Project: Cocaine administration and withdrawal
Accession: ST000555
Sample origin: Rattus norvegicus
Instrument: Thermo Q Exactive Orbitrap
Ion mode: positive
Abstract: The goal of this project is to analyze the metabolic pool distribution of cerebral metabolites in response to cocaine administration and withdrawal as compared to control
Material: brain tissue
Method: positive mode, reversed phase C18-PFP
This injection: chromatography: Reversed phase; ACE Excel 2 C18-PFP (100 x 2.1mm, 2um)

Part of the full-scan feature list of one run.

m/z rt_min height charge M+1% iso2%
999.1 4.85 7.8e4 - - -
951.1 4.85 7.7e4 - - -
943.2 4.85 6.4e4 1 94 -
961.2 4.85 5.3e4 - - -
991.7 4.85 5.0e4 1 92 -
860.8 4.85 4.4e4 - - -
197.8 4.85 4.4e4 - - -
348.3 4.85 4.2e4 - - -
923.9 4.85 4.1e4 - - -
932.8 4.85 3.8e4 - - -
957.9 4.85 3.4e4 - - -
214.2 4.85 2.7e4 - - -
856.6 4.85 2.5e4 - - -
947.4 4.86 7.8e4 - - -
852.2 4.86 6.3e4 - - -
928.2 4.86 4.7e4 - - -
975.1 4.86 4.6e4 - - -
219.1 4.86 4.3e4 - - -
803.5 4.86 4.0e4 - - -
94.2 4.86 3.5e4 - - -
982.7 4.86 3.5e4 - - -
786.3 4.86 2.2e4 - - -
878.5 4.87 9.8e4 1 28 -
906.7 4.87 8.2e4 - - -
907.8 4.87 8.0e4 - - -
863.3 4.87 5.2e4 - - -
826.9 4.87 5.0e4 - - -
781.0 4.87 3.8e4 - - -
763.6 4.87 3.7e4 - - -
948.0 4.87 3.6e4 - - -
828.9 4.87 3.3e4 - - -
927.2 4.87 3.2e4 - - -
818.1 4.87 3.2e4 - - -
890.4 4.87 2.8e4 - - -
934.5 4.87 2.4e4 - - -
910.5 4.87 2.2e4 - - -
931.5 4.88 5.7e4 - - -
904.7 4.88 5.1e4 - - -
498.2 4.88 4.5e4 - - -
247.3 4.88 3.1e4 - - -
449.1 4.88 2.9e4 - - -
885.1 4.88 2.7e4 - - -
739.9 4.88 2.7e4 - - -
937.0 4.88 8.7e4 - - -
839.4 4.88 7.2e4 - - -
206.2 4.88 5.4e4 - - -
946.5 4.88 5.4e4 - - -
922.0 4.88 4.2e4 - - -
882.3 4.88 4.0e4 - - -
268.8 4.88 3.0e4 - - -
941.9 4.88 2.8e4 - - -
241.3 4.88 2.5e4 - - -
842.7 4.89 4.0e4 - - -
917.2 4.89 3.9e4 - - -
804.4 4.89 3.8e4 - - -
954.9 4.89 3.2e4 - - -
819.6 4.89 2.8e4 - - -
881.2 4.89 2.5e4 - - -
208.3 4.89 2.4e4 - - -
895.8 4.90 3.1e4 - - -
760.0 4.90 2.4e4 - - -
870.5 4.91 4.4e4 - - -
988.5 4.91 3.5e4 - - -
829.9 4.91 2.2e4 - - -
922.8 4.91 6.5e4 - - -
934.9 4.91 6.2e4 - - -
990.4 4.91 6.1e4 - - -
357.3 4.91 2.3e4 - - -
352.2 4.92 3.0e4 - - -
240.2 4.92 2.6e4 - - -
405.6 4.93 9.7e4 - - -
404.1 4.93 6.1e4 - - -
410.2 4.93 5.0e4 1 22 -
407.9 4.93 4.8e4 - - -
407.4 4.93 3.5e4 - - -
403.2 4.93 3.1e4 - - -
298.0 4.93 2.8e4 - - -
391.3 4.93 2.7e4 - - -
433.4 4.93 2.6e4 - - -
518.7 4.93 2.1e4 - - -
263.0 4.94 9.0e4 - - -
265.0 4.94 8.1e4 - - -
405.0 4.94 6.9e4 - - -
296.6 4.94 6.4e4 - - -
406.6 4.94 6.0e4 - - -
390.0 4.94 5.1e4 - - -
390.7 4.94 5.1e4 - - -
374.0 4.94 4.7e4 - - -
277.1 4.94 4.6e4 - - -
310.8 4.94 4.0e4 - - -
365.2 4.94 3.8e4 - - -
508.3 4.94 3.2e4 - - -
545.4 4.94 3.2e4 - - -
447.3 4.94 2.8e4 - - -
378.4 4.94 2.5e4 - - -
674.3 4.94 2.4e4 - - -
295.8 4.94 2.4e4 - - -
308.3 4.94 2.4e4 - - -
413.5 4.94 2.4e4 - - -
294.7 4.94 2.2e4 - - -
270.0 4.94 5.7e4 - - -
293.2 4.94 4.8e4 - - -
278.9 4.94 3.8e4 1 32 -
872.1 4.94 3.3e4 - - -
408.5 4.94 3.1e4 - - -
113.2 4.94 2.8e4 - - -
887.1 4.94 2.5e4 - - -
252.4 4.94 2.4e4 - - -
250.1 4.95 2.9e4 - - -
511.4 4.95 2.4e4 - - -
470.2 4.96 3.3e4 1 43 -
350.3 4.96 2.1e4 - - -
505.6 4.97 6.3e4 1 37 -
929.0 4.97 4.4e4 - - -
475.4 4.97 3.6e4 - - -
452.9 4.97 2.2e4 - - -
500.4 4.97 3.7e4 1 35 -
268.1 4.97 3.4e4 - - -
294.1 4.98 5.0e4 - - -
268.9 4.98 2.8e4 - - -
504.8 4.98 2.4e4 - - -
450.6 4.99 3.6e4 - - -
244.1 4.99 3.1e4 - - -
467.4 5.00 1.1e5 - - -
498.1 5.00 7.5e4 1 35 -
164.3 5.00 4.8e4 - - -
451.4 5.00 3.8e4 - - -
394.1 5.00 2.7e4 - - -
503.5 5.00 2.3e4 - - -
338.2 5.00 2.3e4 - - -
250.0 5.01 3.6e4 - - -
304.0 5.02 3.6e4 - - -
187.0 5.03 7.2e4 - - -
384.0 5.03 4.7e4 1 39 -
215.2 5.03 3.2e4 - - -
264.0 5.03 3.2e4 - - -
232.0 5.03 4.3e4 - - -
241.2 5.04 2.5e4 - - -
278.2 5.04 2.1e4 - - -
195.1 5.05 1.1e5 - - -
299.3 5.05 6.0e4 - - -
484.1 5.05 5.1e4 - - -
258.0 5.05 4.6e4 - - -
467.0 5.05 3.5e4 - - -
337.3 5.05 3.4e4 - - -
489.3 5.05 3.3e4 - - -
256.1 5.05 2.8e4 - - -
254.2 5.05 2.7e4 - - -
224.1 5.05 2.6e4 - - -
351.3 5.05 2.6e4 - - -
292.2 5.05 2.4e4 - - -
296.2 5.05 2.1e4 - - -
220.1 5.06 3.5e4 - - -
211.2 5.06 3.0e4 - - -
212.3 5.06 2.6e4 - - -
221.2 5.06 2.5e4 - - -
354.5 5.06 2.2e4 - - -
239.2 5.07 7.9e4 - - -
271.2 5.07 6.4e4 - - -
447.1 5.07 6.2e4 - - -
248.1 5.07 5.8e4 - - -
528.3 5.07 4.6e4 1 39 -
231.1 5.07 4.0e4 - - -
598.9 5.07 3.8e4 - - -
469.4 5.07 2.6e4 - - -
333.2 5.07 2.2e4 - - -
234.0 5.07 1.0e5 - - -
335.2 5.07 9.4e4 1 24 -
95.2 5.07 6.1e4 - - -
563.4 5.07 5.1e4 1 42 24
558.3 5.07 2.7e4 - - -
882.0 5.07 2.3e4 - - -
334.0 5.08 9.9e4 - - -
391.1 5.08 5.1e4 - - -
373.2 5.08 4.5e4 - - -
357.2 5.08 3.4e4 - - -
389.2 5.09 9.3e4 1 24 -
339.3 5.09 4.3e4 - - -
388.3 5.09 3.0e4 - - -
393.2 5.09 2.9e4 - - -
353.2 5.09 2.9e4 - - -
620.4 5.09 2.1e4 - - -
267.2 5.09 5.6e4 - - -
525.4 5.09 4.1e4 - - -
310.3 5.09 3.7e4 - - -
400.3 5.09 2.2e4 - - -
519.1 5.09 2.2e4 - - -
502.7 5.09 2.2e4 - - -
358.4 5.10 3.7e4 - - -
227.2 5.10 3.3e4 - - -
554.0 5.10 2.6e4 - - -
524.6 5.10 2.5e4 - - -
519.9 5.11 9.2e4 1 36 -
262.0 5.11 8.3e4 - - -
545.5 5.11 7.8e4 1 41 -
454.1 5.11 4.7e4 - - -
302.1 5.11 4.2e4 - - -
523.2 5.11 4.0e4 - - -
459.3 5.11 3.1e4 - - -
426.3 5.11 2.9e4 - - -
